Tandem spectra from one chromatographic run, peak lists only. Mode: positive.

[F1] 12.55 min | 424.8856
245.1175 100
288.9209 24
246.1181 21
239.1495 20
203.0718 20
220.9344 15
226.9511 10
247.1189 8
288.9514 7
225.0503 6
331.9228 5
239.1628 5
357.1376 4
203.0938 3
281.9217 3

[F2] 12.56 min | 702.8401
226.9507 100
430.9126 73
362.9257 23
566.8872 21
225.0501 16
198.9552 15
294.9388 14
430.8843 9
226.9937 8
564.9844 8
424.8933 8
302.9654 8
456.9369 8
567.9153 8
225.0735 7
431.9098 7
432.8973 7
200.9542 7

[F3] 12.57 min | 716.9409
226.9495 100
226.9605 52
225.0531 43
200.9537 42
198.9561 32
430.9132 31
414.9667 15
454.8503 15
714.5581 14
288.9186 14
220.9302 13
650.4703 12
258.9606 12
448.2191 12
226.9848 11
369.9779 11
423.0321 11
691.8837 11

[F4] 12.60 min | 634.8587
226.9514 100
362.9276 58
430.9122 53
225.0528 31
498.9029 22
361.0283 20
226.9724 18
306.9001 9
294.8818 9
294.9386 8
226.0581 8
267.9264 7
301.8061 7
228.9542 6
256.9585 6
267.0435 6
363.0278 6
471.8737 6

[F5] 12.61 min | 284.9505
216.9222 100
239.2424 65
215.0247 63
258.9360 60
281.8857 60
283.2701 56
201.1265 54
249.1863 54
242.1898 52
210.1680 50
254.9902 48
200.0468 46
198.9830 44
250.1781 44
213.0696 38
225.0585 35
251.2397 35
240.8314 31

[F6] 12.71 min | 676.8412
226.9549 100
663.4550 27
294.9366 25
200.9470 21
225.0598 20
336.9476 20
226.9737 20
540.8911 20
256.9640 19
495.2706 18
336.9247 16
430.9150 16
216.9214 15
404.8997 14
362.9292 14
472.8916 14
220.9423 13
583.9080 13

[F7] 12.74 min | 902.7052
621.4856 100
226.9520 80
599.5053 72
622.4839 49
600.5084 36
602.5027 19
601.5048 18
362.9248 14
263.2332 11
899.7965 11
900.7540 11
430.9108 10
225.0549 9
242.9252 9
898.7933 9
226.9812 8
623.5097 8
600.5446 7

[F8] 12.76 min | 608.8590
226.9495 100
404.9117 63
336.9283 62
200.9535 60
225.0568 28
472.8995 23
361.0275 17
309.2817 16
362.9262 14
569.3959 13
379.8813 10
226.9779 10
444.8710 10
582.9037 10
247.0342 9
497.0080 9
513.3037 9
540.8765 9

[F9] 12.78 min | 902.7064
621.4832 100
599.5026 65
622.4902 50
600.5022 48
226.9495 31
601.5124 23
623.4888 14
621.5309 13
899.7853 12
263.2366 12
303.2295 11
599.5446 9
602.5142 7
898.7629 6
900.7764 6
602.5240 5
265.2513 5
498.9007 4

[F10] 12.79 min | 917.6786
226.9516 100
362.9255 14
284.9582 10
225.0502 9
228.9554 9
284.9870 8
420.8843 7
708.0175 7
271.9781 6
267.9274 6
530.9075 6
895.8071 6
430.8987 6
306.8886 5
534.8228 5
564.9767 5
294.9063 5
424.8949 4

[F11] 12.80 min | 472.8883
200.9519 100
226.9518 48
294.9214 30
278.8943 18
379.0215 17
225.0532 16
226.9401 14
270.9814 12
413.2771 12
216.9156 12
254.8826 11
268.9054 11
336.9296 11
226.9709 9
339.0290 9
358.9228 9
198.9521 9
423.2021 8

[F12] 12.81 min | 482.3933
283.1750 100
226.9512 39
225.0564 22
288.9303 21
284.1803 18
288.9093 16
283.2144 15
278.8996 12
412.9733 10
265.0493 10
461.0001 10
403.7766 9
277.9518 9
326.9688 9
209.9373 8
302.9067 8
348.8843 8
216.1103 8
